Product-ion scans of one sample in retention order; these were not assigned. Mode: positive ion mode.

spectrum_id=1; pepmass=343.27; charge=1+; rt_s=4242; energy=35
ProductMz	Rel. Int.
297.15	0.03
325.31	1.00
END

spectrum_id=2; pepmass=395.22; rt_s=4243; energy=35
ProductMz	Rel. Int.
336.99	0.05
354.10	0.03
377.32	1.00
END

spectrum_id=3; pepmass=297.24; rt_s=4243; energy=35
ProductMz	Rel. Int.
195.06	0.04
213.13	0.07
235.14	0.03
249.33	0.04
253.25	0.10
257.15	0.03
279.19	1.00
END

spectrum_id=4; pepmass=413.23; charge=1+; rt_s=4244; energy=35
ProductMz	Rel. Int.
124.83	0.18
188.99	0.34
201.00	0.30
213.33	0.23
229.30	0.23
243.24	0.43
269.29	0.35
279.30	0.27
283.14	0.30
285.32	0.50
291.57	0.45
311.26	0.51
333.22	0.27
353.18	0.24
364.58	0.32
367.26	0.16
369.24	0.32
395.13	1.00
END

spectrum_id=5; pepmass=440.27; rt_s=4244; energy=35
ProductMz	Rel. Int.
157.34	0.38
162.71	0.35
267.43	0.19
278.26	0.38
353.39	0.83
383.25	0.15
387.32	0.33
421.74	1.00
422.59	0.46
END

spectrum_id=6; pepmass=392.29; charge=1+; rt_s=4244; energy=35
ProductMz	Rel. Int.
124.65	0.10
148.94	0.38
149.72	0.33
168.04	0.27
260.33	0.29
263.22	0.11
278.71	0.19
279.80	0.36
307.34	0.15
318.03	0.09
320.58	0.10
338.55	0.11
343.32	0.26
351.13	0.22
356.58	0.20
360.55	0.18
374.17	1.00
375.12	0.29
END

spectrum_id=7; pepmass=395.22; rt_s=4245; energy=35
ProductMz	Rel. Int.
207.05	0.05
241.13	0.08
266.02	0.07
335.06	0.14
337.11	0.12
349.26	0.05
352.46	0.07
377.37	1.00
378.52	0.04
386.51	0.17
END

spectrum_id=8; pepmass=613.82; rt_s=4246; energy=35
ProductMz	Rel. Int.
252.85	0.36
296.93	0.13
302.96	0.31
351.25	0.40
377.28	0.62
392.21	0.32
393.29	0.19
401.17	0.27
419.86	0.27
450.84	0.14
550.42	0.27
581.69	0.13
595.14	0.27
596.35	1.00
END

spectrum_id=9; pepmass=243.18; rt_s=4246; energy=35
ProductMz	Rel. Int.
76.89	0.05
128.99	0.03
143.02	0.06
165.01	0.06
197.22	0.04
207.08	0.04
225.09	1.00
END

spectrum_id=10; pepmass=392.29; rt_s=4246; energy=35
ProductMz	Rel. Int.
123.05	0.38
148.96	1.00
149.82	0.57
167.00	0.31
167.98	0.56
172.77	0.33
239.42	0.29
260.77	0.27
277.04	0.22
280.11	0.71
321.56	0.24
339.25	0.33
342.66	0.37
343.45	0.75
370.34	0.36
374.29	0.62
375.09	0.43
382.72	0.21
END

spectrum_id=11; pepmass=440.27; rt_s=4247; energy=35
ProductMz	Rel. Int.
161.19	0.14
169.31	0.22
187.23	0.11
217.19	0.43
261.42	0.12
352.78	0.12
354.12	0.73
380.02	0.17
386.95	0.29
394.29	0.23
395.58	0.25
398.93	0.13
400.07	0.13
404.70	0.32
409.30	0.22
412.97	0.16
422.26	1.00
424.46	0.11
END

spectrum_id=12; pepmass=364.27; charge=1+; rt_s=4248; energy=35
ProductMz	Rel. Int.
125.04	0.17
131.19	0.13
147.13	0.17
157.07	0.13
225.40	0.13
241.01	0.17
247.05	0.20
264.58	0.21
267.27	0.13
271.36	0.23
279.29	0.13
315.39	0.14
323.31	0.22
327.96	0.24
328.60	0.14
329.29	0.21
346.24	1.00
347.16	0.30
END

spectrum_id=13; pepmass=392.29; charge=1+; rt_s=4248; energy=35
ProductMz	Rel. Int.
139.02	0.34
149.02	0.79
150.03	0.51
157.03	0.17
166.99	0.98
193.39	0.18
213.22	0.22
261.78	0.60
278.23	0.25
279.18	0.85
280.07	1.00
341.85	0.19
342.92	0.85
347.19	0.19
357.03	0.62
374.30	0.60
375.16	0.62
388.12	0.17
END

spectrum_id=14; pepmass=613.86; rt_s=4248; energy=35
ProductMz	Rel. Int.
234.88	0.34
302.10	0.66
443.08	0.43
471.28	0.13
605.95	1.00
END

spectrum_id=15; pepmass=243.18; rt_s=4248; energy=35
ProductMz	Rel. Int.
76.87	0.08
128.88	0.07
142.90	0.04
165.22	0.05
225.15	1.00
END

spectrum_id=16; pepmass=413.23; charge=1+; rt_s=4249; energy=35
ProductMz	Rel. Int.
123.06	0.20
151.23	0.21
179.08	0.15
193.24	0.10
211.17	0.11
235.15	0.17
240.81	0.30
247.92	0.17
255.23	0.38
269.25	0.37
301.48	0.16
307.30	0.37
313.36	0.10
319.23	0.44
327.29	0.24
353.47	0.31
360.81	0.13
395.23	1.00
END

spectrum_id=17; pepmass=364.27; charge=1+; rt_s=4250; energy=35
ProductMz	Rel. Int.
122.77	0.16
135.06	0.18
151.23	0.12
154.95	0.11
159.25	0.15
201.31	0.08
208.92	0.08
251.24	0.10
259.75	0.09
310.02	0.15
315.16	0.09
318.19	0.20
323.02	0.24
329.14	0.19
335.16	0.09
346.20	1.00
355.83	0.12
364.26	0.10
END

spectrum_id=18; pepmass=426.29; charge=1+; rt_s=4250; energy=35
ProductMz	Rel. Int.
131.17	0.08
136.44	0.10
197.20	0.10
217.22	0.08
257.16	0.14
300.22	0.14
304.23	0.07
311.27	0.08
328.21	0.10
335.26	0.08
348.41	0.14
365.09	0.09
368.20	0.09
378.05	0.13
390.74	0.11
408.10	1.00
409.13	0.29
417.60	0.19
END

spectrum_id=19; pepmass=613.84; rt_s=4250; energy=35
ProductMz	Rel. Int.
297.00	0.18
325.46	0.31
331.27	0.40
338.09	0.15
347.29	0.49
414.48	0.20
423.17	0.48
441.17	0.32
463.32	0.47
483.31	0.15
500.76	0.26
504.46	0.43
532.99	0.34
578.00	0.20
595.52	1.00
END

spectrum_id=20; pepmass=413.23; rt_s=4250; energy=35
ProductMz	Rel. Int.
125.59	0.13
192.84	0.24
215.16	0.12
243.21	0.12
265.29	0.10
267.17	0.24
269.14	0.32
281.48	0.14
283.15	0.32
285.17	0.19
291.21	0.61
301.27	0.17
325.05	0.11
327.30	0.13
338.95	0.19
353.03	0.14
383.05	0.13
395.30	1.00
END

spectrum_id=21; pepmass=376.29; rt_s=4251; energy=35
ProductMz	Rel. Int.
111.21	0.06
204.24	0.14
239.31	0.06
249.18	0.05
251.13	0.08
263.25	0.18
266.90	0.12
271.68	0.05
273.09	0.09
281.02	0.10
291.31	0.06
327.06	0.29
329.93	0.07
334.86	0.11
341.22	1.00
344.99	0.38
358.60	0.49
367.67	0.07
END

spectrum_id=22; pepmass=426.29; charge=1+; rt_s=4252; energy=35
ProductMz	Rel. Int.
155.01	0.07
171.04	0.10
189.29	0.05
205.15	0.07
253.75	0.10
281.30	0.07
283.82	0.08
323.33	0.12
328.72	0.10
331.17	0.18
363.42	0.18
367.56	0.11
380.26	0.16
390.46	0.23
395.03	0.05
396.40	0.10
408.25	1.00
408.95	0.06
END

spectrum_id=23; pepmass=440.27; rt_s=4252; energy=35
ProductMz	Rel. Int.
173.10	0.27
217.64	0.16
268.29	0.30
285.11	0.11
324.24	0.23
347.84	0.16
353.16	0.25
376.07	0.15
377.23	0.11
381.99	0.18
383.14	0.41
387.02	0.11
390.83	0.16
394.67	0.23
395.46	0.27
396.14	0.34
418.03	0.13
422.18	1.00
END

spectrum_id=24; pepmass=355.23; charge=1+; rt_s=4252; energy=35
ProductMz	Rel. Int.
245.22	0.03
263.39	0.03
315.65	0.05
321.33	0.07
339.28	1.00
349.17	0.03
END

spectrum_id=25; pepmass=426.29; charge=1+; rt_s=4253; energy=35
ProductMz	Rel. Int.
187.14	0.19
231.19	0.18
237.11	0.22
247.93	0.24
263.55	0.74
268.29	0.34
278.09	0.48
298.00	0.49
322.42	0.16
339.46	0.14
364.86	0.20
378.09	0.52
380.30	0.98
385.68	0.14
391.11	1.00
407.90	0.94
END

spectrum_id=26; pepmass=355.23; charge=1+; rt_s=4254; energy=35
ProductMz	Rel. Int.
200.04	0.03
237.50	0.03
257.24	0.07
312.96	0.07
316.06	0.07
321.16	0.17
339.26	1.00
END

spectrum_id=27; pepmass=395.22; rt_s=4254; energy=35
ProductMz	Rel. Int.
147.23	0.03
267.22	0.04
306.22	0.06
307.26	0.08
309.36	0.03
377.34	1.00
END

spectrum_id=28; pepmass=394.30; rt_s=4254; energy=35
ProductMz	Rel. Int.
237.25	0.04
264.27	0.11
265.21	0.05
309.33	0.34
353.38	0.13
354.09	0.34
355.75	0.10
359.27	0.12
376.44	0.33
377.36	1.00
END

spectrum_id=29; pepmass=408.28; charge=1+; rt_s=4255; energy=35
ProductMz	Rel. Int.
182.25	0.34
240.28	0.14
248.23	0.17
265.15	0.17
267.33	0.21
272.73	0.14
278.21	0.16
311.18	0.20
332.81	0.20
342.61	0.14
345.00	0.29
348.19	0.19
349.25	0.14
362.07	0.17
365.91	0.27
372.68	0.26
390.27	1.00
391.07	0.68
END

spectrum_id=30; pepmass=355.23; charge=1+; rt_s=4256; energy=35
ProductMz	Rel. Int.
261.23	0.11
281.34	0.03
297.08	0.04
309.30	0.05
313.93	0.27
319.22	0.03
337.19	1.00
END

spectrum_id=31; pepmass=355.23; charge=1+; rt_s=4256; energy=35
ProductMz	Rel. Int.
213.23	0.03
245.09	0.03
253.34	0.04
315.77	0.09
321.26	0.13
339.21	1.00
348.10	0.03
END

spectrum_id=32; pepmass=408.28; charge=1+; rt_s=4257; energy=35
ProductMz	Rel. Int.
175.00	0.13
183.28	0.23
229.42	0.21
269.45	0.14
343.00	0.47
355.19	0.58
362.92	0.34
372.86	0.29
389.49	0.31
390.67	0.18
391.32	1.00
END

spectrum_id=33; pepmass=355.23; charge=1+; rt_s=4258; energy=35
ProductMz	Rel. Int.
261.15	0.06
267.14	0.03
313.78	0.31
336.57	0.04
337.23	1.00
END

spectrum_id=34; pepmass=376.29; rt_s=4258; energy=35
ProductMz	Rel. Int.
128.97	0.15
135.23	0.07
173.11	0.21
183.19	0.18
258.09	0.06
279.52	0.27
291.22	0.08
312.33	0.11
327.04	0.18
341.02	1.00
359.11	0.47
END

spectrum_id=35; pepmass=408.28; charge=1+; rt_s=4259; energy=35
ProductMz	Rel. Int.
171.52	0.19
229.13	0.22
237.28	0.28
248.29	0.29
259.58	0.22
279.23	0.19
281.08	0.28
287.11	0.41
303.17	0.30
323.38	0.40
337.41	0.44
341.47	0.42
350.08	0.23
355.29	0.35
367.39	0.28
373.09	0.33
390.17	1.00
391.29	0.63
END

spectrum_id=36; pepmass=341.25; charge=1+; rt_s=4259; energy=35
ProductMz	Rel. Int.
211.01	0.04
236.95	0.03
247.15	0.04
299.16	0.06
300.17	0.04
323.34	1.00
END

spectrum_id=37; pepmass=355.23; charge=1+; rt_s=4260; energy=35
ProductMz	Rel. Int.
191.10	0.03
313.68	0.33
336.64	0.05
337.29	1.00
END

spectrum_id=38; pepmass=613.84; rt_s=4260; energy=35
ProductMz	Rel. Int.
260.95	0.15
312.85	0.27
344.02	0.41
351.11	1.00
439.21	0.94
470.30	0.29
510.18	0.70
567.64	0.58
595.82	0.82
END

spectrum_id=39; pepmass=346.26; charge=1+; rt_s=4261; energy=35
ProductMz	Rel. Int.
114.45	0.15
147.10	0.09
165.27	0.20
193.08	0.33
210.94	0.08
238.25	0.25
239.18	0.57
241.32	0.62
250.26	0.11
253.46	0.18
269.47	0.16
275.22	0.27
286.43	0.18
292.86	1.00
293.52	0.12
310.54	0.18
327.93	0.33
329.05	0.18
END

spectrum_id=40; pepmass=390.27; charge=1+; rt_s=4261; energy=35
ProductMz	Rel. Int.
165.03	0.05
262.29	0.04
291.37	0.04
337.21	0.05
341.30	1.00
355.22	0.71
359.14	0.13
359.77	0.03
366.72	0.05
372.39	0.24
373.13	0.26
374.64	0.06
END

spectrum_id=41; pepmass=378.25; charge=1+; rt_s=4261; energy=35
ProductMz	Rel. Int.
134.95	0.10
136.97	0.14
140.82	0.15
144.62	0.17
171.14	0.10
178.90	0.11
209.42	0.13
211.05	0.19
214.61	0.09
235.75	0.09
269.59	0.10
288.91	0.24
305.95	0.10
333.18	0.11
342.05	0.09
342.99	0.31
360.03	0.63
361.03	1.00
END

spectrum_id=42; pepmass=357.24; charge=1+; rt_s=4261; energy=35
ProductMz	Rel. Int.
195.29	0.04
205.13	0.04
247.06	0.05
251.25	0.19
253.14	0.03
265.26	0.07
299.19	0.04
314.45	0.03
323.04	0.04
339.67	0.03
341.19	1.00
343.34	0.09
349.63	0.04
END

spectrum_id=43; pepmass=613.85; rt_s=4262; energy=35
ProductMz	Rel. Int.
279.20	0.22
284.89	0.97
294.99	0.49
315.18	0.76
376.37	0.52
410.09	0.67
414.40	1.00
465.70	0.22
532.00	0.45
540.69	0.43
543.38	0.48
548.97	0.51
553.40	0.95
555.62	0.71
579.34	0.72
595.33	0.74
END

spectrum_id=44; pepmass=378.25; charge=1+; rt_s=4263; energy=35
ProductMz	Rel. Int.
121.14	0.13
126.99	0.18
131.16	0.14
147.15	0.17
157.07	0.17
170.99	0.30
193.35	0.11
197.06	0.14
215.05	0.16
273.03	0.33
289.07	0.36
317.38	0.19
337.23	0.16
342.93	0.48
347.12	0.10
360.14	1.00
360.96	0.45
361.62	0.18
END

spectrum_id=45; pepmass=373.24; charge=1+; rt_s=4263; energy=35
ProductMz	Rel. Int.
144.03	0.04
154.97	0.07
158.89	0.13
225.30	0.09
257.21	0.15
265.36	0.14
272.43	0.08
279.24	0.12
281.01	0.48
327.10	0.14
328.15	0.05
355.06	1.00
364.83	0.24
END

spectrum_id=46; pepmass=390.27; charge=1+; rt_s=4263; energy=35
ProductMz	Rel. Int.
130.93	0.04
135.10	0.04
221.34	0.03
237.31	0.04
241.08	0.04
258.29	0.06
285.40	0.04
319.35	0.08
341.27	1.00
354.68	0.12
355.29	0.97
358.94	0.21
372.92	0.41
373.53	0.14
380.75	0.08
END

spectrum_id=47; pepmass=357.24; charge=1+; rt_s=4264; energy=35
ProductMz	Rel. Int.
150.94	0.08
170.99	0.05
243.08	0.03
251.33	0.13
341.21	1.00
END

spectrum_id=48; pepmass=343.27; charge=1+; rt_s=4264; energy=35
ProductMz	Rel. Int.
325.21	1.00
326.00	0.04
END

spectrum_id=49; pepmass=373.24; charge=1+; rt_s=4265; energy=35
ProductMz	Rel. Int.
135.37	0.07
170.09	0.09
187.27	0.09
228.84	0.06
232.15	0.12
237.08	0.05
243.11	0.20
244.20	0.26
265.13	0.11
279.39	0.09
281.20	0.15
285.34	0.08
311.08	0.18
315.23	0.05
327.20	0.05
329.08	0.09
337.27	0.47
355.22	1.00
END

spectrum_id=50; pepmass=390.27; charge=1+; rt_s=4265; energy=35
ProductMz	Rel. Int.
142.92	0.05
146.20	0.03
161.16	0.05
212.70	0.09
259.76	0.05
267.23	0.06
272.92	0.04
276.14	0.09
280.00	0.04
341.26	1.00
355.22	0.70
358.25	0.10
359.31	0.05
372.90	0.54
381.54	0.05
END

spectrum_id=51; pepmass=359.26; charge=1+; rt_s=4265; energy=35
ProductMz	Rel. Int.
113.04	0.03
210.84	0.06
251.14	0.20
265.01	0.08
296.20	0.05
310.17	0.04
312.93	0.04
323.33	0.06
324.34	0.12
341.16	1.00
341.81	0.03
END

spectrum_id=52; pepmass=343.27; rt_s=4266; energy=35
ProductMz	Rel. Int.
307.36	0.04
325.28	1.00
END

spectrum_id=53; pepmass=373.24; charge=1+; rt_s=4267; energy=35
ProductMz	Rel. Int.
141.16	0.08
207.07	0.07
254.94	0.04
261.05	0.08
265.49	0.04
267.35	0.04
279.19	0.07
281.36	0.22
297.35	0.07
323.37	0.08
327.28	0.07
328.09	0.05
332.06	0.07
337.22	0.14
341.72	0.07
355.21	1.00
356.16	0.07
364.13	0.05
END

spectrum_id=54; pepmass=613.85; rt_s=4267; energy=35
ProductMz	Rel. Int.
310.72	0.17
357.18	0.58
375.37	0.32
424.44	0.50
427.41	0.36
444.20	1.00
447.37	0.77
500.53	0.65
528.45	0.36
555.62	0.37
592.43	0.72
595.64	0.30
596.65	0.22
END

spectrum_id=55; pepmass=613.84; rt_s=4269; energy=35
ProductMz	Rel. Int.
361.48	1.00
383.63	0.89
426.41	0.43
596.80	0.57
END

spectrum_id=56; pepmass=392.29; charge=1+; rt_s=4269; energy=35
ProductMz	Rel. Int.
136.90	0.09
148.96	0.19
150.10	0.12
153.18	0.09
155.02	0.08
167.07	0.44
167.93	0.08
206.87	0.16
227.36	0.07
260.88	0.06
280.21	0.20
329.32	0.09
343.05	0.45
351.16	0.08
357.27	0.07
364.29	0.08
374.40	1.00
375.32	0.26
END

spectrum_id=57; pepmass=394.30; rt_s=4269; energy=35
ProductMz	Rel. Int.
267.36	0.05
341.58	0.03
344.71	0.06
349.18	0.03
352.37	0.10
358.33	0.07
376.87	0.48
377.47	1.00
394.37	0.05
END

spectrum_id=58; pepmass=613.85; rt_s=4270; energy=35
ProductMz	Rel. Int.
227.45	0.17
244.39	0.20
338.27	0.19
385.77	0.43
439.60	0.21
498.69	0.17
501.37	0.31
553.59	0.26
567.28	0.13
568.47	0.12
571.03	0.14
574.29	0.55
577.25	0.22
578.77	0.15
581.53	0.56
583.09	0.10
595.32	1.00
596.27	0.75
END

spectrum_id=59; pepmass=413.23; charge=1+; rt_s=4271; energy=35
ProductMz	Rel. Int.
219.16	0.05
221.16	0.13
227.10	0.07
241.17	0.06
255.22	0.10
269.28	0.15
275.04	0.07
291.39	0.07
299.12	0.06
301.30	0.08
310.43	0.06
313.39	0.06
325.34	0.05
339.69	0.06
351.51	0.09
354.55	0.06
394.07	0.06
395.31	1.00
END

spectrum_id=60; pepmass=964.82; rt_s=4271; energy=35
ProductMz	Rel. Int.
483.90	0.14
818.39	0.15
840.55	0.23
928.13	0.08
937.01	0.19
937.77	1.00
938.45	0.16
END

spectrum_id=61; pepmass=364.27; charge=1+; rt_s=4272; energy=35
ProductMz	Rel. Int.
118.82	0.41
145.02	0.12
156.87	0.20
188.99	0.64
201.88	0.69
209.01	0.18
238.22	0.12
259.46	0.24
270.55	0.15
277.25	0.59
292.13	0.25
301.01	0.20
318.24	0.37
327.99	0.37
346.42	1.00
347.10	0.11
END

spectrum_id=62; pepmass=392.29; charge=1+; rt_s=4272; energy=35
ProductMz	Rel. Int.
149.03	0.27
150.04	0.79
167.04	0.97
169.00	0.31
195.22	0.25
238.91	0.20
260.63	0.25
261.47	0.30
278.91	0.20
280.17	1.00
304.00	0.33
319.78	0.20
330.80	0.53
340.80	0.17
343.34	0.78
356.40	0.21
374.08	0.40
375.25	0.91
END

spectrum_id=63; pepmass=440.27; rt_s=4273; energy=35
ProductMz	Rel. Int.
161.23	0.23
223.33	0.19
277.29	0.22
319.71	0.27
327.24	0.51
394.14	0.55
395.35	0.35
396.09	0.11
399.07	0.55
421.96	1.00
END

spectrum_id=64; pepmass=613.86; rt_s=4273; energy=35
ProductMz	Rel. Int.
411.06	0.39
472.00	0.91
553.69	0.23
595.23	0.35
596.22	1.00
END

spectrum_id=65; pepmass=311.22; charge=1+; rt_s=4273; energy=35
ProductMz	Rel. Int.
169.81	0.03
173.02	0.04
185.01	0.03
213.07	0.04
241.17	0.04
251.05	0.03
271.55	0.08
277.35	0.08
285.13	0.04
295.18	1.00
END

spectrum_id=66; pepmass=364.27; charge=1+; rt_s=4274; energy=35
ProductMz	Rel. Int.
111.13	0.25
130.92	0.28
149.08	0.24
159.01	0.21
185.30	0.17
195.19	0.35
247.25	0.15
265.31	0.27
277.11	0.24
295.23	0.73
311.55	0.28
314.99	0.15
328.80	0.54
333.47	0.20
343.90	0.30
346.26	1.00
347.19	0.66
355.01	0.42
END

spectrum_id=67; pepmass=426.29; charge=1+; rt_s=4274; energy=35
ProductMz	Rel. Int.
160.22	0.12
209.13	0.10
218.77	0.26
239.42	0.12
256.99	0.14
265.36	0.09
323.18	0.16
339.58	0.25
353.26	0.14
371.45	0.11
376.65	0.14
379.88	0.19
380.49	0.16
395.19	0.17
407.78	0.75
408.47	1.00
411.04	0.10
417.31	0.10
END

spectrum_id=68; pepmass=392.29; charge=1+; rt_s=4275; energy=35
ProductMz	Rel. Int.
145.05	0.12
149.04	1.00
150.08	0.21
166.99	0.40
167.80	0.38
197.12	0.16
219.01	0.13
278.96	0.45
279.96	0.33
288.99	0.17
325.47	0.12
343.24	0.93
351.08	0.17
356.79	0.49
360.97	0.21
364.28	0.11
374.10	0.31
375.21	0.65
END

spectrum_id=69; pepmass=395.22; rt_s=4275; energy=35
ProductMz	Rel. Int.
198.60	0.04
208.87	0.04
279.17	0.05
319.51	0.04
377.26	1.00
END

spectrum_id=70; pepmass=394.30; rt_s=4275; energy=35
ProductMz	Rel. Int.
270.94	0.04
295.57	0.06
305.16	0.05
326.99	0.11
336.12	0.04
341.08	0.09
349.10	0.06
358.43	0.09
359.61	0.12
376.40	0.08
377.40	1.00
END

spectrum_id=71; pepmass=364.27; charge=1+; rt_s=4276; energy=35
ProductMz	Rel. Int.
107.05	0.16
124.88	0.10
136.92	0.22
138.94	0.14
161.29	0.15
165.10	0.12
172.99	0.34
179.09	0.12
227.23	0.24
253.21	0.12
259.19	0.10
271.42	0.18
277.30	0.18
318.17	0.17
323.24	0.24
328.79	0.27
346.11	1.00
346.73	0.12
END

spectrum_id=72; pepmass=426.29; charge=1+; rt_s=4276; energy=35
ProductMz	Rel. Int.
130.19	1.00
171.06	0.18
183.22	0.35
271.19	0.49
288.99	0.18
311.01	0.54
326.77	0.45
380.22	0.21
390.22	0.21
391.09	0.22
407.65	0.58
408.58	0.19
END

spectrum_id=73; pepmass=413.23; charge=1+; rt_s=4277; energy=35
ProductMz	Rel. Int.
122.09	0.08
213.15	0.13
214.63	0.12
223.24	0.20
225.89	0.15
255.19	0.17
256.99	0.09
267.09	0.33
279.18	0.09
282.17	0.13
297.18	0.08
301.19	0.20
317.47	0.11
325.05	0.11
327.24	0.20
371.80	0.09
377.48	0.10
395.37	1.00
END

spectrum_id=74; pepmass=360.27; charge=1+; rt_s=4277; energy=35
ProductMz	Rel. Int.
133.52	0.13
136.93	0.11
193.13	0.21
199.18	0.15
203.04	0.09
241.52	0.11
253.22	0.11
257.43	0.14
260.07	0.10
275.15	0.46
283.10	0.09
293.10	0.17
307.13	0.24
310.99	0.57
325.08	0.48
328.83	0.53
342.30	1.00
342.95	0.32
END

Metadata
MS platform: LTQ-FT (Thermo Fisher Scientific)
Sample: blank injection
Dataset: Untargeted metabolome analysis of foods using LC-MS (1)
